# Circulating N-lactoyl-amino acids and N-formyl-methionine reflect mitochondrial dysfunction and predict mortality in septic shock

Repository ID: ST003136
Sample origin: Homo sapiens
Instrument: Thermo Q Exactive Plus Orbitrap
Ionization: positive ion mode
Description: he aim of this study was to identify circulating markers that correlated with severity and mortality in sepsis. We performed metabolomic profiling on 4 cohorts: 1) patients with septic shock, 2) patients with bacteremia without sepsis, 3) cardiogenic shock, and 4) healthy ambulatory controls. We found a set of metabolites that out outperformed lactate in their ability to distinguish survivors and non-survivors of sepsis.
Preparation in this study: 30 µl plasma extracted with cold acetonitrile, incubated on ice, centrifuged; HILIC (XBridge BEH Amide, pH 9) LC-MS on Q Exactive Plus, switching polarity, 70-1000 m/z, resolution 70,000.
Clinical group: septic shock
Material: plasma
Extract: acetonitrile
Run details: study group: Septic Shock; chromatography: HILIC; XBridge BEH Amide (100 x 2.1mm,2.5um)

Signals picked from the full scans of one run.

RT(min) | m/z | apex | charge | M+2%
3.65 | 369.129 | 6.8e4 | - | -
3.65 | 223.054 | 5.7e4 | - | -
3.65 | 204.105 | 5.5e4 | - | -
3.65 | 208.097 | 4.9e4 | - | -
3.67 | 158.154 | 8.9e5 | - | -
3.67 | 129.066 | 4.8e5 | - | -
3.67 | 150.055 | 2.6e5 | - | -
3.67 | 301.139 | 2.3e5 | - | -
3.67 | 148.043 | 1.8e5 | - | -
3.67 | 232.043 | 1.7e5 | - | -
3.67 | 464.301 | 1.4e5 | - | -
3.67 | 874.074 | 1.2e5 | 1 | 64
3.67 | 141.999 | 1.2e5 | - | -
3.67 | 873.076 | 1.1e5 | - | -
3.67 | 171.076 | 1.0e5 | - | -
3.67 | 341.045 | 1.0e5 | - | -
3.67 | 649.250 | 1.0e5 | - | -
3.67 | 630.421 | 8.7e4 | - | -
3.67 | 383.331 | 5.8e4 | - | -
3.67 | 344.243 | 5.2e4 | - | -
3.67 | 107.049 | 4.8e4 | - | -
3.67 | 819.072 | 4.6e4 | - | -
3.67 | 194.070 | 4.6e4 | - | -
3.69 | 342.044 | 1.2e6 | - | -
3.69 | 448.051 | 1.1e6 | - | -
3.69 | 391.053 | 1.1e6 | - | -
3.69 | 393.050 | 1.0e6 | - | -
3.69 | 177.043 | 9.7e5 | - | -
3.69 | 499.056 | 9.6e5 | - | -
3.69 | 179.041 | 9.3e5 | - | -
3.69 | 497.059 | 8.4e5 | - | -
3.69 | 332.243 | 7.9e5 | 1 | -
3.69 | 285.047 | 7.7e5 | - | -
3.69 | 501.054 | 7.4e5 | - | -
3.69 | 442.059 | 6.5e5 | - | -
3.69 | 84.044 | 6.3e5 | - | -
3.69 | 707.076 | 5.7e5 | 1 | -
3.69 | 144.066 | 5.5e5 | 1 | -
3.69 | 395.047 | 5.4e5 | - | -
3.69 | 287.044 | 5.1e5 | - | -
3.69 | 248.092 | 4.9e5 | - | -
3.69 | 100.051 | 4.8e5 | - | -
3.69 | 450.047 | 4.8e5 | - | -
3.69 | 283.050 | 4.6e5 | - | -
3.69 | 552.060 | 4.5e5 | - | -
3.69 | 389.056 | 4.4e5 | - | -
3.69 | 147.076 | 4.2e5 | - | -
3.69 | 319.165 | 4.0e5 | 1 | -
3.69 | 503.050 | 4.0e5 | - | -
3.69 | 554.057 | 3.8e5 | 1 | 34
3.69 | 553.058 | 3.6e5 | - | -
3.69 | 181.072 | 3.5e5 | - | -
3.69 | 721.055 | 3.2e5 | - | -
3.69 | 79.228 | 3.0e5 | - | -
3.69 | 181.038 | 3.0e5 | - | -
3.69 | 551.061 | 2.8e5 | - | -
3.69 | 495.062 | 2.8e5 | - | -
3.69 | 344.041 | 2.8e5 | - | -
3.69 | 247.108 | 2.8e5 | - | -
3.69 | 79.006 | 2.3e5 | - | -
3.69 | 136.076 | 2.3e5 | - | -
3.69 | 79.450 | 2.2e5 | - | -
3.69 | 550.062 | 2.2e5 | - | -
3.69 | 605.062 | 1.8e5 | 1 | 92
3.69 | 397.044 | 1.7e5 | - | -
3.69 | 289.041 | 1.7e5 | - | -
3.69 | 302.102 | 1.7e5 | - | -
3.69 | 660.063 | 1.6e5 | - | -
3.69 | 159.076 | 1.6e5 | - | -
3.69 | 658.066 | 1.6e5 | - | -
3.69 | 445.054 | 1.4e5 | - | -
3.69 | 609.055 | 1.3e5 | - | -
3.69 | 662.060 | 1.3e5 | - | -
3.69 | 447.051 | 1.3e5 | - | -
3.69 | 230.046 | 1.3e5 | - | -
3.69 | 101.071 | 1.2e5 | - | -
3.69 | 316.096 | 1.1e5 | - | -
3.69 | 452.044 | 1.1e5 | - | -
3.69 | 505.047 | 1.1e5 | - | -
3.69 | 79.672 | 1.1e5 | - | -
3.69 | 337.051 | 1.1e5 | - | -
3.69 | 78.784 | 1.0e5 | - | -
3.69 | 603.064 | 1.0e5 | - | -
3.69 | 113.107 | 1.0e5 | - | -
3.69 | 459.252 | 9.9e4 | - | -
3.69 | 723.052 | 9.6e4 | - | -
3.69 | 100.039 | 9.4e4 | - | -
3.69 | 111.044 | 8.9e4 | - | -
3.69 | 649.323 | 8.8e4 | - | -
3.69 | 228.098 | 8.4e4 | - | -
3.69 | 307.129 | 8.2e4 | - | -
3.69 | 599.249 | 7.8e4 | - | -
3.69 | 184.097 | 7.4e4 | - | -
3.69 | 420.550 | 7.3e4 | - | -
3.69 | 234.041 | 7.2e4 | - | -
3.69 | 503.166 | 7.1e4 | - | -
3.69 | 90.055 | 6.9e4 | - | -
3.69 | 241.118 | 6.9e4 | - | -
3.69 | 93.065 | 6.3e4 | - | -
3.69 | 664.057 | 6.1e4 | - | -
3.69 | 271.227 | 6.1e4 | - | -
3.69 | 392.050 | 6.0e4 | - | -
3.69 | 449.047 | 5.9e4 | - | -
3.69 | 311.548 | 5.9e4 | - | -
3.69 | 145.032 | 5.8e4 | - | -
3.69 | 366.548 | 5.6e4 | - | -
3.69 | 207.113 | 5.5e4 | - | -
3.69 | 81.034 | 5.4e4 | - | -
3.69 | 105.034 | 5.3e4 | - | -
3.69 | 870.078 | 5.2e4 | - | -
3.69 | 480.212 | 5.2e4 | - | -
3.69 | 714.564 | 5.0e4 | - | -
3.69 | 140.046 | 4.9e4 | - | -
3.69 | 713.566 | 4.7e4 | - | -
3.69 | 123.989 | 4.6e4 | - | -
3.69 | 113.071 | 4.6e4 | - | -
3.69 | 500.054 | 4.4e4 | - | -
3.69 | 173.092 | 4.4e4 | - | -
3.69 | 95.024 | 4.1e4 | - | -
3.71 | 456.332 | 1.1e6 | 1 | -
3.71 | 74.096 | 8.2e5 | - | -
3.71 | 127.050 | 4.5e5 | 1 | -
3.71 | 593.333 | 4.1e5 | - | -
3.71 | 114.055 | 3.4e5 | - | -
3.71 | 160.097 | 2.8e5 | - | -
3.71 | 319.129 | 2.8e5 | - | -
3.71 | 471.176 | 2.7e5 | - | -
3.71 | 76.039 | 2.6e5 | - | -
3.71 | 335.124 | 2.2e5 | - | -
3.71 | 208.043 | 1.9e5 | - | -
3.71 | 99.055 | 1.8e5 | - | -
3.71 | 128.045 | 1.8e5 | - | -
3.71 | 596.250 | 1.8e5 | 1 | -
3.71 | 271.075 | 1.7e5 | - | -
3.71 | 198.043 | 1.5e5 | - | -
3.71 | 124.039 | 1.5e5 | - | -
3.71 | 167.107 | 1.4e5 | - | -
3.71 | 224.092 | 1.4e5 | - | -
3.71 | 126.022 | 1.4e5 | - | -
3.71 | 235.108 | 1.2e5 | - | -
3.71 | 370.064 | 1.2e5 | - | -
3.71 | 158.081 | 1.2e5 | - | -
3.71 | 98.060 | 1.1e5 | - | -
3.71 | 141.066 | 1.1e5 | - | -
3.71 | 140.016 | 1.1e5 | - | -
3.71 | 221.154 | 9.7e4 | - | -
3.71 | 157.072 | 9.5e4 | - | -
3.71 | 185.117 | 8.7e4 | - | -
3.71 | 72.081 | 8.0e4 | - | -
3.71 | 132.066 | 7.4e4 | - | -
3.71 | 168.033 | 7.2e4 | - | -
3.71 | 146.081 | 7.1e4 | - | -
3.71 | 118.050 | 6.4e4 | - | -
3.71 | 239.164 | 6.0e4 | - | -
3.71 | 155.070 | 5.9e4 | - | -
3.71 | 173.081 | 5.7e4 | - | -
3.71 | 108.081 | 4.9e4 | - | -
3.71 | 137.060 | 4.7e4 | - | -
3.71 | 81.070 | 4.7e4 | - | -
3.71 | 164.071 | 4.7e4 | - | -
3.71 | 131.082 | 4.4e4 | - | -
3.71 | 149.096 | 4.1e4 | - | -
3.73 | 153.041 | 6.5e5 | - | -
3.73 | 188.128 | 3.9e5 | - | -
3.73 | 199.083 | 3.7e5 | - | -
3.73 | 142.123 | 2.6e5 | - | -
3.73 | 204.087 | 2.2e5 | - | -
3.73 | 206.085 | 2.0e5 | - | -
3.73 | 272.186 | 2.0e5 | - | -
3.73 | 168.066 | 2.0e5 | - | -
3.73 | 120.011 | 1.7e5 | - | -
3.73 | 170.970 | 1.5e5 | - | -
3.73 | 217.107 | 1.4e5 | - | -
3.73 | 236.095 | 1.3e5 | - | -
3.73 | 186.076 | 1.3e5 | - | -
3.73 | 86.060 | 1.2e5 | - | -
3.73 | 190.107 | 1.1e5 | - | -
3.73 | 153.091 | 1.1e5 | - | -
3.73 | 135.080 | 9.9e4 | - | -
3.73 | 155.056 | 9.8e4 | - | -
3.73 | 363.237 | 8.1e4 | - | -
3.73 | 171.102 | 7.4e4 | - | -
3.73 | 157.086 | 7.3e4 | - | -
3.73 | 500.285 | 5.9e4 | - | -
3.73 | 126.055 | 5.4e4 | - | -
3.73 | 176.074 | 4.7e4 | - | -
3.73 | 97.065 | 4.6e4 | - | -
3.73 | 154.050 | 4.6e4 | - | -
3.73 | 154.061 | 4.3e4 | - | -
3.73 | 228.159 | 4.2e4 | - | -
3.75 | 169.061 | 9.2e5 | 1 | -
3.75 | 182.048 | 4.9e5 | - | -
3.75 | 255.098 | 2.7e5 | - | -
3.75 | 337.176 | 2.7e5 | 1 | -
3.75 | 266.114 | 2.0e5 | - | -
3.75 | 238.107 | 1.5e5 | - | -
3.75 | 113.060 | 1.4e5 | - | -
3.75 | 445.595 | 1.3e5 | 2 | -
3.75 | 283.154 | 7.2e4 | - | -
3.75 | 282.134 | 7.0e4 | - | -
